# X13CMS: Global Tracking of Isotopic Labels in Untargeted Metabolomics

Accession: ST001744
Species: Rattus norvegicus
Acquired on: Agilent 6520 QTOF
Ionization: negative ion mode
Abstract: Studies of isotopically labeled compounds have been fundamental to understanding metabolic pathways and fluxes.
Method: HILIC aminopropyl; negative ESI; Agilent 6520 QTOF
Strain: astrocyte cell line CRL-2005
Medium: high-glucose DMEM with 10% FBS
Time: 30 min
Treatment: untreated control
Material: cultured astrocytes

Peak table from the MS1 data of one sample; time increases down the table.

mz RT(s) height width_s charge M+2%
141.011 12 3.1e3 10 - -
288.069 14 2.6e3 26 - -
140.985 19 2.4e3 12 - -
141.015 24 2.9e3 12 - -
210.930 26 2.8e3 26 - -
288.073 28 2.3e3 38 - -
195.040 33 2.8e3 14 - -
285.266 41 2.6e3 24 - -
101.056 43 3.3e3 22 - -
249.036 46 4.0e3 31 - -
141.014 46 3.2e3 15 - -
291.098 48 3.7e3 84 - -
180.058 48 2.3e3 72 - -
253.068 50 2.5e3 73 - -
286.100 52 3.6e3 83 - -
261.054 54 2.6e3 53 - -
115.039 54 2.3e3 61 - -
145.027 55 4.0e3 72 - -
245.038 63 2.8e3 53 - -
285.268 63 2.3e3 10 - -
194.936 66 3.8e3 41 - -
353.135 66 2.7e3 31 - -
248.066 68 3.9e3 62 - -
120.019 71 2.6e3 42 - -
282.250 74 2.3e3 13 - -
141.014 75 2.9e3 21 - -
245.093 77 2.8e3 83 - -
488.299 78 5.2e3 8 1 -
460.268 79 8.9e3 8 1 -
427.283 79 5.4e3 8 - -
540.330 79 2.9e3 7 - -
140.985 79 2.4e3 15 - -
572.357 79 2.3e3 7 - -
195.042 81 2.9e3 48 - -
249.037 83 3.2e3 10 - -
797.104 86 3.0e3 4 - -
801.289 87 7.6e3 7 1 -
838.287 87 7.4e3 7 1 -
713.123 87 4.6e3 6 - -
425.000 87 4.2e3 6 - -
564.340 87 4.1e3 7 - -
443.010 87 2.5e3 4 - -
675.276 88 9.1e3 6 1 -
1333.575 88 8.4e3 5 1 -
1083.421 88 8.2e3 6 1 -
891.520 88 7.8e3 7 1 -
638.301 88 6.9e3 7 - -
852.287 88 6.0e3 6 - -
312.288 88 5.0e3 8 - -
557.102 88 5.0e3 6 - -
919.551 88 3.9e3 7 1 -
809.248 88 3.6e3 6 - -
1311.566 88 3.1e3 4 - -
328.282 88 3.1e3 6 - -
861.377 89 7.9e3 8 1 -
580.332 89 6.5e3 8 1 -
596.325 89 4.9e3 5 - -
635.286 89 4.3e3 7 - -
970.640 89 3.8e3 4 - -
954.644 89 3.6e3 4 1 -
725.315 89 3.6e3 6 - -
709.321 89 2.5e3 6 - -
1315.741 89 2.4e3 4 - -
828.395 90 7.4e3 6 1 -
582.280 90 4.4e3 5 - -
684.356 90 4.1e3 5 - -
742.429 90 3.9e3 7 - -
653.525 90 3.6e3 4 - -
286.101 90 3.4e3 6 - -
844.395 91 8.6e3 6 1 -
508.276 91 8.6e3 7 - -
702.363 91 7.2e3 6 - -
812.398 91 7.0e3 6 - -
860.391 91 6.9e3 5 - -
718.372 91 6.6e3 6 1 -
686.360 91 6.4e3 6 1 -
625.504 91 5.9e3 4 - -
804.427 91 4.4e3 5 - -
822.412 91 4.2e3 4 - -
820.430 91 3.3e3 4 - -
670.356 91 2.8e3 4 - -
651.280 92 6.3e3 4 - -
664.319 92 4.1e3 4 - -
826.383 92 3.9e3 4 - -
614.272 92 3.3e3 4 - -
396.343 93 1.2e4 4 - -
403.064 93 1.0e4 4 - -
129.090 93 9.2e3 4 - -
608.292 93 6.6e3 7 - -
572.257 93 4.4e3 5 - -
489.343 94 1.2e4 4 - -
1061.743 94 1.2e4 3 1 -
624.288 94 1.0e4 6 - -
143.106 94 7.5e3 5 - -
1003.703 95 1.2e4 4 - -
357.148 96 1.0e4 7 - -
235.171 96 8.0e3 5 - -
442.297 97 8.3e3 4 - -
387.271 98 1.2e4 7 - -
349.272 98 1.1e4 5 - -
585.503 98 1.1e4 6 - -
329.243 98 6.3e3 8 - -
361.255 99 1.1e4 5 - -
125.096 99 1.2e4 4 - -
787.493 100 1.2e4 5 - -
409.259 100 1.1e4 4 - -
447.323 100 1.1e4 9 - -
497.176 100 1.1e4 4 - -
551.137 100 6.7e3 5 - -
427.181 100 5.7e3 6 - -
381.226 100 3.5e3 4 - -
366.157 100 2.8e3 7 - -
189.090 101 9.4e3 5 - -
849.378 101 8.7e3 4 - -
697.455 101 8.4e3 6 - -
841.376 101 6.4e3 4 - -
465.296 101 4.9e3 5 - -
377.181 101 3.3e3 5 - -
194.059 101 2.6e3 9 - -
489.334 102 1.0e4 4 - -
231.102 102 8.3e3 6 - -
153.094 102 7.2e3 5 - -
297.136 102 7.1e3 4 - -
715.427 102 6.9e3 4 - -
71.014 102 6.3e3 14 - -
159.046 102 5.1e3 5 - -
169.080 102 4.6e3 8 - -
209.111 102 4.4e3 5 - -
253.088 102 4.1e3 5 - -
206.081 102 3.8e3 6 - -
335.144 102 3.5e3 4 - -
493.179 102 3.2e3 4 - -
361.168 103 8.9e3 6 - -
407.022 103 7.6e3 5 - -
209.069 103 7.3e3 23 - -
336.323 103 6.1e3 14 - -
680.311 103 5.9e3 7 - -
271.222 103 5.4e3 7 - -
285.202 103 4.7e3 6 - -
747.401 103 4.5e3 8 - -
325.182 103 4.1e3 7 - -
291.105 103 4.0e3 7 - -
443.279 103 3.6e3 8 - -
541.269 103 2.8e3 8 - -
465.166 104 1.2e4 4 - -
225.146 104 7.9e3 4 - -
271.087 104 7.7e3 8 - -
121.030 104 5.9e3 19 - -
275.115 104 5.7e3 7 - -
1065.479 104 5.3e3 4 - -
294.102 104 5.1e3 10 - -
696.308 104 4.7e3 12 - -
211.076 104 4.7e3 8 - -
353.176 104 3.8e3 10 - -
177.088 104 3.5e3 8 - -
315.151 104 2.7e3 6 - -
761.403 104 2.6e3 6 - -
778.398 104 2.3e3 7 - -
159.137 105 1.1e4 5 - -
223.130 105 9.6e3 5 - -
728.383 105 6.2e3 4 - -
766.374 105 4.7e3 8 - -
278.108 105 4.6e3 8 - -
750.379 105 4.4e3 8 1 58
734.384 105 4.2e3 8 - -
57.035 105 3.9e3 12 - -
731.281 105 3.6e3 5 - -
303.166 105 3.4e3 4 - -
215.034 105 2.9e3 10 - -
217.176 105 2.8e3 8 - -
777.400 105 2.8e3 4 - -
327.193 105 2.8e3 6 - -
331.158 105 2.7e3 6 - -
253.019 105 2.4e3 8 - -
300.179 105 2.3e3 5 - -
892.568 106 1.2e4 4 1 -
181.086 106 1.2e4 4 - -
896.590 106 8.8e3 5 1 -
74.992 106 8.4e3 4 - -
99.044 106 8.3e3 8 - -
212.164 106 8.3e3 4 - -
461.182 106 8.0e3 4 - -
143.106 106 7.8e3 10 - -
155.066 106 7.6e3 8 - -
140.070 106 7.5e3 4 - -
108.022 106 7.1e3 5 - -
251.001 106 5.9e3 4 - -
136.048 106 5.4e3 7 - -
87.009 106 5.4e3 19 - -
206.157 106 5.2e3 4 - -
93.034 106 5.0e3 7 - -
139.071 106 3.1e3 8 - -
127.073 106 2.3e3 7 - -
307.209 107 1.1e4 4 - -
199.099 107 1.1e4 4 - -
109.040 107 1.0e4 5 - -
120.044 107 7.7e3 4 - -
864.558 107 5.8e3 4 - -
143.068 107 4.6e3 7 - -
129.088 107 4.4e3 9 - -
